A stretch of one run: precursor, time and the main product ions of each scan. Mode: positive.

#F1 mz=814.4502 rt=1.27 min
strong (>30%): 217.1206 244.1319 293.1875 312.1940 318.1696 321.1829 440.2496 487.2919 517.3015 528.3020 597.3237
medium (5-30%): 211.1466 245.1351 263.1762 291.1742 441.2510 488.2946 496.2771 518.3004 529.3055 598.3261 760.4250

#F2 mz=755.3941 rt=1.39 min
strong (>30%): 229.1565 440.2461 472.2410
medium (5-30%): 212.1050 226.1220 244.1293 301.1533 309.1528 316.1481 325.1882 326.1856 343.2006 344.1790 355.1587 398.1790 423.2176 428.2217 441.2476 473.2361 527.2446 588.2959 636.2898

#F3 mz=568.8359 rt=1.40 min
strong (>30%): 226.1209 230.1152 339.2034 468.2451
medium (5-30%): 198.1265 213.0904 227.1162 231.1184 242.1495 329.1830 340.2035 353.1775 356.2135 371.1903 440.2457 451.2308 453.2720 469.2400 553.3298 567.3098
weak (<5%): 322.1808 355.1670

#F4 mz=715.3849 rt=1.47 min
strong (>30%): 229.1568 326.2074
medium (5-30%): 230.1568 245.1126 327.2059 344.1800 360.1909 712.4101
weak (<5%): 263.1416 270.1494 336.1578 341.1813 713.4083

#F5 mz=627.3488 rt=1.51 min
strong (>30%): 229.1578 383.2293
medium (5-30%): 217.1364 245.1318 286.1775 384.2281 530.2946 627.3469
weak (<5%): 155.0853 230.1596 240.1739 246.1309 252.1330 270.1472 287.1791 302.1500 337.2213 338.2202 365.2195 385.2338 399.2034 531.3010

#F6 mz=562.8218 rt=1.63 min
strong (>30%): 199.1168 217.1373 227.1040 245.1305 342.1817 344.1826 358.2132 427.2700 455.2649 472.2908
medium (5-30%): 171.1530 195.1154 229.1226 278.1714 292.1671 326.1733 343.1831 345.1876 456.2663 473.2935 486.2697 555.3262

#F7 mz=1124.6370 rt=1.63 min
strong (>30%): 583.3238 781.4592 926.4986 927.5038 1124.6370
medium (5-30%): 342.1795 344.1820 358.2109 427.2683 454.2308 455.2632 456.2689 472.2770 486.2678 555.3250 584.3263 585.3269 653.4026 682.3925 683.3904 782.4631 928.5032

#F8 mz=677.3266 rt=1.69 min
strong (>30%): 564.2427 677.3274
medium (5-30%): 467.1937 565.2468
weak (<5%): 292.1284 405.2103 536.2465 649.3394

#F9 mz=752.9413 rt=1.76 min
strong (>30%): 263.1423 360.1925
medium (5-30%): 245.1163 264.1437 344.1825 361.2004 409.2485 459.2522 537.3068 583.3214 638.3493 751.4341

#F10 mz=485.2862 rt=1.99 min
strong (>30%): 337.2516 412.2815 413.2827
medium (5-30%): 295.2375 319.2397 338.2570 430.2952 470.2828

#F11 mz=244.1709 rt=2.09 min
strong (>30%): 244.1726
medium (5-30%): 159.0726 172.0761 173.0883
weak (<5%): 184.0773 242.1566

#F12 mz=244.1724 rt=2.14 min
strong (>30%): 244.1718
medium (5-30%): 159.0706 172.0780 184.0760 242.1542
weak (<5%): 173.0878 185.0843

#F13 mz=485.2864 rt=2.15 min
strong (>30%): 337.2509 412.2826 413.2792
medium (5-30%): 209.1353 319.2426 338.2553 414.2862 430.2905 431.2909 470.2804
weak (<5%): 213.1650 227.1588 244.1753 255.1780 293.2263 295.2313 320.2420 339.2674 424.2475 440.2415 450.2240 468.2451

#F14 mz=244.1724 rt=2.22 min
strong (>30%): 244.1730
medium (5-30%): 159.0712 172.0783
weak (<5%): 160.0759 173.0835 184.0783 185.0848 186.0910 242.1558

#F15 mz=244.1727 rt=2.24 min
strong (>30%): 244.1728
medium (5-30%): 159.0718
weak (<5%): 160.0764 172.0803 173.0824 184.0783 185.0838 242.1553

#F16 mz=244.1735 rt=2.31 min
strong (>30%): 244.1732
medium (5-30%): 159.0727
weak (<5%): 160.0771 172.0797 173.0849 184.0779 242.1570

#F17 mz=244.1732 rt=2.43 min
strong (>30%): 244.1737
medium (5-30%): 159.0718
weak (<5%): 160.0772 172.0799 173.0841 184.0780 185.0850 242.1563

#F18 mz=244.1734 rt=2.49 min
strong (>30%): 244.1735
medium (5-30%): 159.0719
weak (<5%): 160.0760 172.0802 173.0847 184.0791 242.1566

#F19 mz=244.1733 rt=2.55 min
strong (>30%): 244.1740
medium (5-30%): 159.0722 242.1576
weak (<5%): 160.0771 172.0805 173.0848 184.0787 185.0848 186.0930

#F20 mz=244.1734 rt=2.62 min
strong (>30%): 244.1730
medium (5-30%): 159.0716
weak (<5%): 160.0779 172.0799 173.0845 184.0789 242.1540

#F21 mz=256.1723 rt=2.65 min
strong (>30%): 159.0728 256.1715
medium (5-30%): 172.0838 175.0702

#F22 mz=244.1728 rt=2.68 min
strong (>30%): 244.1731
medium (5-30%): 159.0718
weak (<5%): 160.0766 172.0794 173.0861 184.0789 242.1536

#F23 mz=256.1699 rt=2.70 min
strong (>30%): 159.0710 256.1698
medium (5-30%): 172.0790 184.0797 185.0842 186.0899

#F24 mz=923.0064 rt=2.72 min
strong (>30%): 789.9852 923.0129
medium (5-30%): 677.9732

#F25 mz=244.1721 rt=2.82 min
strong (>30%): 244.1726
medium (5-30%): 159.0711
weak (<5%): 172.0826 186.0958

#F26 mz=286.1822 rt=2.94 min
strong (>30%): 286.1821
medium (5-30%): 184.0782 198.0948
weak (<5%): 156.0839 158.0633 159.0711 162.0588 170.0630 172.0807 176.0730 183.0710 185.0844 186.0734 196.0785 199.0999 212.1104 226.1249 240.1399 241.1387 254.1581 268.1706 269.1783

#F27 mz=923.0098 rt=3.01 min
strong (>30%): 677.9782 789.9847 923.0130

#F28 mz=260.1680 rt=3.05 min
strong (>30%): 260.1687
medium (5-30%): 175.0656
weak (<5%): 147.0762 176.0715 188.0736 189.0803 258.1760

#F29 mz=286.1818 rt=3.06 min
strong (>30%): 286.1826
medium (5-30%): 159.0707 184.0794 198.0948 284.2030
weak (<5%): 158.0636 160.0769 162.0572 172.0781 175.0661 176.0711 183.0719 185.0847 188.0709 199.0980 202.0914 212.1068 226.1247 240.1431 254.1593 268.1685

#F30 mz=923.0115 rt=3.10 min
strong (>30%): 789.9843 923.0145
medium (5-30%): 437.1921 505.1054 677.9703

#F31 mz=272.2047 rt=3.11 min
strong (>30%): 270.1888 272.2050
medium (5-30%): 159.0725
weak (<5%): 160.0774 168.0853 172.0809 173.0850 184.0796 185.0856 186.0935 198.0938

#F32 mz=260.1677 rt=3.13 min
strong (>30%): 260.1685
medium (5-30%): 175.0664
weak (<5%): 176.0739 186.0609 188.0755 189.0801 258.1602

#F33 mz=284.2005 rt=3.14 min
strong (>30%): 284.2009
medium (5-30%): 159.0721 172.0792 183.0742 184.0798 198.0933
weak (<5%): 226.1313

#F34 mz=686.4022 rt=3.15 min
strong (>30%): 270.1874 272.2028
medium (5-30%): 271.1942 273.2056
weak (<5%): 437.1971 549.4942

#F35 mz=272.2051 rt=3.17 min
strong (>30%): 272.2054
medium (5-30%): 159.0730 270.1884
weak (<5%): 160.0776 172.0807 173.0849 184.0795 185.0854 186.0932

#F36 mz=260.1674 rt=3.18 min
strong (>30%): 260.1685
medium (5-30%): 175.0657
weak (<5%): 146.0675 147.0703 176.0707 186.0593 188.0745 258.1572

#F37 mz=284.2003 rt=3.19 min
strong (>30%): 284.2018
medium (5-30%): 159.0713 172.0802 184.0807 198.0929
weak (<5%): 160.0757 214.1276

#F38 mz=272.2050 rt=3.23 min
strong (>30%): 270.1895 272.2048
medium (5-30%): 159.0728 184.0802
weak (<5%): 160.0771 168.0854 172.0804 173.0846 185.0857 186.0927 198.0942

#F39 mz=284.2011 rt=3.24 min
strong (>30%): 284.2017
medium (5-30%): 159.0717 172.0801 198.0945
weak (<5%): 160.0768 185.0859 186.0965 199.1032 212.1055 213.1145

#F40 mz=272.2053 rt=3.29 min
strong (>30%): 272.2046
medium (5-30%): 159.0725 270.1881
weak (<5%): 160.0777 172.0801 173.0842 184.0786 185.0852 186.0937

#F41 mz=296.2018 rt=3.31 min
strong (>30%): 296.2024
medium (5-30%): 159.0724 172.0818 210.0949
weak (<5%): 160.0767 183.0713 184.0813 196.0787 198.0963 212.1104 224.1108

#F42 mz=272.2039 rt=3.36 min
strong (>30%): 272.2038
medium (5-30%): 159.0721 270.1878
weak (<5%): 160.0759 172.0796 173.0864 184.0789 185.0860 186.0937

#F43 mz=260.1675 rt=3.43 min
strong (>30%): 260.1675
medium (5-30%): 175.0657 188.0725
weak (<5%): 147.0741 258.1493

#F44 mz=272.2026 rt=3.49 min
strong (>30%): 272.2026
medium (5-30%): 159.0723 184.0788 270.1867
weak (<5%): 160.0732 168.0865 172.0798 173.0869 185.0846 186.0922 198.0932

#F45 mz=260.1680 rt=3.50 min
strong (>30%): 260.1679
medium (5-30%): 175.0664
weak (<5%): 188.0714 189.0819 258.1534

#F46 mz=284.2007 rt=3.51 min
strong (>30%): 284.2013
medium (5-30%): 172.0819 184.0773 185.0873

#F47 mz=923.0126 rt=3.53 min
strong (>30%): 314.2116 677.9760 789.9868 923.0095
medium (5-30%): 298.2180 315.2113

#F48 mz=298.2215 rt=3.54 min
strong (>30%): 298.2207
medium (5-30%): 159.0730 172.0814
weak (<5%): 160.0777 173.0852 184.0783 185.0867 186.0954 198.0948 199.1030 296.2040

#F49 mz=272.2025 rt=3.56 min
strong (>30%): 272.2029
medium (5-30%): 159.0715 184.0799 270.1865
weak (<5%): 160.0763 168.0873 172.0787 173.0846 185.0856 186.0929

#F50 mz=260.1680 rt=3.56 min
strong (>30%): 260.1686
medium (5-30%): 175.0671
weak (<5%): 147.0723 186.0596 188.0762 258.1505

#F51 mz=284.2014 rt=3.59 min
strong (>30%): 284.2018
medium (5-30%): 159.0730 172.0816 173.0873 175.0672 184.0782 185.0865 186.0590 198.0934
weak (<5%): 188.0719

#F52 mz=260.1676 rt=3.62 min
strong (>30%): 260.1681
medium (5-30%): 175.0670
weak (<5%): 188.0747 258.1543

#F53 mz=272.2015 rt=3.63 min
strong (>30%): 272.2032
medium (5-30%): 159.0726 184.0799 270.1871
weak (<5%): 172.0813 173.0846 185.0849 186.0952 198.0964

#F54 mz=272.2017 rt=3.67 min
strong (>30%): 272.2027
medium (5-30%): 159.0742 184.0793 185.0867 270.1867
weak (<5%): 172.0820 186.0996

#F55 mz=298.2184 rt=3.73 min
strong (>30%): 298.2185
medium (5-30%): 159.0720 296.2025
weak (<5%): 160.0784 172.0803 173.0865 183.0719 184.0791 185.0858 186.0954 196.0758 198.0970 199.1030 210.0925 211.1014 212.1128

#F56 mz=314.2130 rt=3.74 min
strong (>30%): 312.2326 314.2139
medium (5-30%): 159.0698 184.0813 198.0940 296.3342
weak (<5%): 158.0626 160.0764 172.0801 174.0579 175.0664 176.0723 183.0757 185.0893 186.0666 188.0792 199.0978 200.1093 212.1098 254.1578 296.2049 297.3368

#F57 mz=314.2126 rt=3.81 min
strong (>30%): 159.0718 296.3326 312.2319 314.2157
medium (5-30%): 162.0616 172.0822 174.0588 175.0631 184.0792 186.0921 188.0734 189.0806 256.1679 297.3367 298.2196
weak (<5%): 160.0781

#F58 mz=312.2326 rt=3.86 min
strong (>30%): 312.2336
medium (5-30%): 159.0722 172.0800 296.3328 310.2150
weak (<5%): 160.0768 173.0838 174.0598 175.0665 184.0788 185.0807 186.0911 188.0710 198.0952 200.1034 297.3379

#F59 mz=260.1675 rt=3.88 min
strong (>30%): 260.1679
medium (5-30%): 175.0661
weak (<5%): 188.0713

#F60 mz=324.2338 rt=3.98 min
strong (>30%): 324.2335
medium (5-30%): 184.0805 198.0949
weak (<5%): 159.0685 172.0803 185.0829 186.0947 199.1002 210.0949

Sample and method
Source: Pseudomonas
Instrument: micrOTOF-Q II
Preparation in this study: Isolates cultured and extracted; LC-MS/MS on a Bruker micrOTOF-Q II.
Method: micrOTOF-Q II LC-MS/MS
Study: 262 Pseudomonas Collection
